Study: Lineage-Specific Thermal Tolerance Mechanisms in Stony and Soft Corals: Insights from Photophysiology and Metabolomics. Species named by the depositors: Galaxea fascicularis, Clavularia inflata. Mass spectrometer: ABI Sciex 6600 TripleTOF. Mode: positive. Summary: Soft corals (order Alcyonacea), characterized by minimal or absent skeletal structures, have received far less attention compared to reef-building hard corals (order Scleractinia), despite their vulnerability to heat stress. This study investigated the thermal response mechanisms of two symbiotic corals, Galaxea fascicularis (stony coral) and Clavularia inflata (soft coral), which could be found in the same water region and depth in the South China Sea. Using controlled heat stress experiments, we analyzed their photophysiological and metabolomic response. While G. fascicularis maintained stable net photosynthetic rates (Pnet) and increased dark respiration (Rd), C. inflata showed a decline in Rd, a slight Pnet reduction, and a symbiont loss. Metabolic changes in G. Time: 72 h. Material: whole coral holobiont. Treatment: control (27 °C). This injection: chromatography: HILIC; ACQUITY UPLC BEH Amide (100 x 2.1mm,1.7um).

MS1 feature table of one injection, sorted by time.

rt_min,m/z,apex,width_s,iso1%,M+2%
6.21,826.739,5.9e6,7,-,-
6.21,1016.658,5.3e6,7,-,-
6.21,742.756,5.0e6,6,-,-
6.21,1049.646,4.2e6,6,-,-
6.21,846.743,3.0e6,5,-,-
6.21,804.759,2.7e6,7,-,-
6.21,583.811,2.4e6,4,-,-
6.21,553.814,2.3e6,7,53,-
6.21,762.766,2.0e6,6,-,-
6.21,1050.148,1.8e6,4,-,-
6.21,871.204,1.8e6,6,-,-
6.21,1155.611,1.3e6,7,-,-
6.21,396.906,1.2e6,5,-,-
6.21,889.746,1.1e6,5,-,-
6.21,1103.129,1.0e6,6,-,-
6.21,424.864,1.0e6,7,-,-
6.21,900.715,1.0e6,7,-,-
6.22,341.885,2.5e6,7,-,-
6.22,709.784,1.1e6,7,-,-
6.22,868.730,1.1e6,6,-,-
6.23,146.111,9.5e6,5,-,-
6.23,329.007,3.8e6,15,-,-
6.23,107.073,1.3e6,4,-,-
6.24,100.075,3.9e6,3,-,-
6.25,347.145,1.3e7,3,-,-
6.25,265.112,1.0e6,3,-,-
6.26,176.128,9.2e6,5,10,-
6.26,193.053,6.1e6,3,-,-
6.26,274.126,4.8e6,3,-,-
6.26,247.004,3.7e6,40,-,-
6.26,215.052,3.5e6,3,-,-
6.27,245.150,1.3e6,6,-,-
6.28,118.058,1.4e7,4,13,-
6.28,99.044,8.3e6,4,-,-
6.28,89.023,1.8e6,4,-,-
6.28,71.013,1.6e6,4,-,-
6.28,158.081,1.4e6,5,-,-
6.28,145.133,1.2e6,5,-,-
6.28,278.140,1.0e6,4,-,-
6.28,147.124,1.0e6,5,-,-
6.29,232.168,8.0e6,4,-,-
6.29,126.077,6.5e6,5,-,-
6.29,114.091,6.1e6,7,-,-
6.30,238.128,1.1e7,6,11,-
6.30,80.050,2.3e6,6,-,-
6.30,190.118,1.0e6,31,-,-
6.30,180.979,1.0e6,11,-,-
6.32,188.128,9.2e6,5,10,-
6.32,220.118,7.4e6,6,14,-
6.32,234.097,3.8e6,3,-,-
6.32,112.062,3.7e6,6,-,-
6.32,125.082,3.1e6,11,-,-
6.32,190.144,1.7e6,23,-,-
6.33,110.071,4.4e6,9,-,-
6.33,192.114,4.4e6,38,-,-
6.33,192.135,3.8e6,37,-,-
6.33,111.067,3.2e6,7,-,-
6.33,236.149,1.4e6,11,-,-
6.33,200.128,1.2e6,4,-,-
6.34,162.112,1.3e7,29,11,-
6.34,101.060,7.1e6,5,-,-
6.34,118.086,4.6e6,4,-,-
6.34,221.019,1.8e6,4,-,-
6.34,217.154,1.7e6,3,-,-
6.34,303.155,1.3e6,23,-,-
6.34,196.097,1.1e6,20,-,-
6.35,131.034,1.1e7,3,-,-
6.35,163.079,7.7e6,5,18,-
6.35,122.071,4.9e6,10,-,-
6.35,296.066,2.5e6,3,-,-
6.35,270.110,1.6e6,3,-,-
6.35,226.084,1.1e6,6,-,-
6.36,148.060,1.2e7,5,6,-
6.36,261.108,8.0e6,5,-,-
6.36,130.050,6.2e6,7,-,-
6.36,286.151,5.9e6,4,-,-
6.36,84.045,5.5e6,6,-,-
6.36,214.006,4.1e6,5,-,-
6.36,239.026,2.9e6,13,-,-
6.36,303.119,2.3e6,3,-,-
6.36,243.098,1.9e6,4,-,-
6.36,214.143,1.7e6,7,-,-
6.36,102.055,1.6e6,5,-,-
6.36,174.077,1.5e6,136,-,-
6.36,253.999,1.5e6,4,-,-
6.36,292.092,1.4e6,3,-,-
6.36,235.092,1.3e6,5,-,-
6.36,319.970,1.3e6,5,-,-
6.36,359.963,1.3e6,5,-,-
6.36,401.973,1.1e6,5,-,-
6.36,531.899,1.0e6,3,-,-
6.37,296.009,2.1e6,5,-,-
6.37,188.093,1.6e6,106,-,-
6.37,199.098,1.2e6,134,-,-
6.37,425.935,1.1e6,5,-,-
6.38,347.145,1.5e7,4,20,-
6.38,175.071,6.7e6,5,6,13
6.38,190.108,3.3e6,15,-,-
6.38,111.092,1.3e6,132,-,-
6.38,229.119,1.3e6,4,-,-
